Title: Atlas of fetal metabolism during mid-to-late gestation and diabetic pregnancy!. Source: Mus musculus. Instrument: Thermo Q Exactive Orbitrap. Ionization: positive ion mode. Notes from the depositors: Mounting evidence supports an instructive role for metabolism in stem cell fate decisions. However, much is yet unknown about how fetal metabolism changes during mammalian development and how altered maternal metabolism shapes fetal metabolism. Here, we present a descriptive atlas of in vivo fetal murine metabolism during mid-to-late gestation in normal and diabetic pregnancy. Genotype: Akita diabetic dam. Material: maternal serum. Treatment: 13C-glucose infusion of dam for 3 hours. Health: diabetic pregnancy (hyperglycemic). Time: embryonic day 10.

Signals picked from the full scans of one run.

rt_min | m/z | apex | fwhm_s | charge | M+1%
17.95 | 211.9566 | 8.4e3 | 61 | - | -
17.95 | 438.8377 | 8.1e3 | 111 | - | -
17.95 | 266.9063 | 7.3e3 | 33 | - | -
17.95 | 290.9169 | 6.6e3 | 65 | - | -
17.95 | 180.9636 | 5.9e3 | 90 | - | -
17.95 | 274.9018 | 5.0e3 | 33 | - | -
17.95 | 284.2938 | 4.0e3 | 39 | - | -
18.02 | 212.1787 | 1.9e4 | 43 | - | -
18.02 | 218.8953 | 1.2e4 | 57 | - | -
18.02 | 292.9072 | 1.0e4 | 93 | - | -
18.02 | 312.8990 | 9.6e3 | 75 | - | -
18.02 | 396.8727 | 4.1e3 | 22 | - | -
18.07 | 234.9171 | 1.2e4 | 90 | - | -
18.07 | 212.0760 | 9.6e3 | 43 | - | -
18.07 | 206.9430 | 9.5e3 | 115 | - | -
18.07 | 141.1270 | 5.7e3 | 321 | - | -
18.07 | 250.9326 | 5.7e3 | 90 | - | -
18.07 | 322.9011 | 4.9e3 | 18 | - | -
18.14 | 128.9534 | 1.1e5 | 164 | - | -
18.14 | 168.9457 | 5.5e4 | 107 | - | -
18.14 | 226.9358 | 2.8e4 | 172 | - | -
18.14 | 213.0941 | 1.7e4 | 53 | - | -
18.14 | 422.8624 | 8.7e3 | 242 | - | -
18.14 | 284.9263 | 4.8e3 | 72 | - | -
18.14 | 150.0263 | 4.6e3 | 65 | - | -
18.20 | 212.1152 | 8.2e3 | 83 | - | -
18.20 | 171.0882 | 4.2e3 | 18 | - | -
18.20 | 173.1530 | 4.1e3 | 47 | - | -
18.25 | 186.9436 | 6.9e4 | 307 | 1 | 13
18.25 | 164.9297 | 1.4e4 | 172 | - | -
18.25 | 228.9502 | 9.6e3 | 290 | - | -
18.25 | 390.8759 | 8.7e3 | 83 | - | -
18.25 | 296.9170 | 7.9e3 | 79 | - | -
18.25 | 406.8861 | 7.1e3 | 248 | - | -
18.25 | 367.9101 | 6.4e3 | 93 | - | -
18.25 | 161.9983 | 5.7e3 | 252 | - | -
18.25 | 268.8926 | 5.6e3 | 118 | - | -
18.25 | 274.9352 | 5.3e3 | 58 | - | -
18.32 | 212.1383 | 1.0e4 | 25 | - | -
18.32 | 144.0426 | 6.7e3 | 297 | - | -
18.32 | 262.9373 | 6.4e3 | 286 | - | -
18.32 | 358.8874 | 5.1e3 | 189 | - | -
18.37 | 212.1266 | 3.6e4 | 44 | - | -
18.37 | 142.9478 | 2.3e4 | 269 | - | -
18.37 | 434.8662 | 8.2e3 | 107 | - | -
18.37 | 126.0528 | 6.8e3 | 164 | - | -
18.37 | 264.9327 | 6.0e3 | 221 | - | -
18.43 | 106.9717 | 6.7e3 | 172 | - | -
18.43 | 287.2207 | 4.2e3 | 29 | - | -
18.50 | 212.1765 | 3.6e4 | 40 | - | -
18.50 | 212.0638 | 2.6e4 | 29 | - | -
18.50 | 118.1002 | 5.2e3 | 157 | - | -
18.50 | 159.1014 | 4.0e3 | 47 | - | -
18.55 | 143.0393 | 1.4e5 | 318 | - | -
18.55 | 296.0503 | 5.2e3 | 86 | - | -
18.55 | 134.0807 | 5.1e3 | 179 | - | -
18.61 | 218.9481 | 1.7e4 | 297 | - | -
18.61 | 212.1347 | 1.1e4 | 83 | - | -
18.61 | 298.9207 | 5.6e3 | 143 | - | -
18.61 | 224.9405 | 5.2e3 | 265 | - | -
18.61 | 306.9272 | 4.8e3 | 139 | - | -
18.61 | 241.0850 | 4.2e3 | 40 | - | -
18.67 | 340.9146 | 1.6e4 | 300 | - | -
18.67 | 212.0567 | 1.5e4 | 43 | - | -
18.67 | 184.9609 | 8.0e3 | 294 | - | -
18.67 | 122.0269 | 6.8e3 | 308 | - | -
18.67 | 151.0863 | 4.6e3 | 57 | - | -
18.67 | 110.0602 | 4.3e3 | 104 | - | -
18.73 | 362.8965 | 7.7e3 | 283 | - | -
18.73 | 212.1111 | 7.3e3 | 118 | - | -
18.73 | 384.9039 | 5.9e3 | 272 | - | -
18.73 | 133.0970 | 4.6e3 | 79 | - | -
18.79 | 277.1982 | 6.9e3 | 214 | - | -
18.79 | 224.1277 | 5.5e3 | 304 | - | -
18.85 | 235.1167 | 5.0e3 | 249 | - | -
18.85 | 405.1981 | 4.8e3 | 100 | - | -
18.85 | 161.0917 | 4.1e3 | 29 | - | -
18.85 | 284.2938 | 4.0e3 | 36 | - | -
18.91 | 118.0525 | 5.8e3 | 57 | - | -
18.91 | 188.1641 | 4.5e3 | 86 | - | -
18.97 | 212.0132 | 3.8e4 | 29 | - | -
18.97 | 212.1046 | 2.7e4 | 221 | - | -
18.97 | 76.0398 | 2.4e4 | 337 | - | -
18.97 | 212.1180 | 8.9e3 | 22 | - | -
18.97 | 137.0806 | 5.5e3 | 301 | - | -
18.97 | 222.9205 | 5.4e3 | 114 | - | -
18.97 | 220.9246 | 5.0e3 | 111 | - | -
18.97 | 84.0448 | 4.1e3 | 40 | - | -
18.97 | 232.1177 | 3.5e3 | 25 | - | -
19.03 | 223.9537 | 9.5e3 | 289 | - | -
19.09 | 219.9822 | 3.3e4 | 296 | - | -
19.09 | 202.0681 | 2.9e4 | 262 | 1 | 16
19.09 | 297.9590 | 2.8e4 | 316 | - | -
19.09 | 212.0807 | 1.4e4 | 192 | - | -
19.09 | 141.1131 | 1.3e4 | 325 | - | -
19.09 | 203.9553 | 1.3e4 | 300 | - | -
19.09 | 191.1273 | 8.7e3 | 332 | - | -
19.09 | 180.1014 | 4.5e3 | 36 | - | -
19.09 | 108.0809 | 4.4e3 | 235 | - | -
19.09 | 189.1228 | 4.1e3 | 36 | - | -
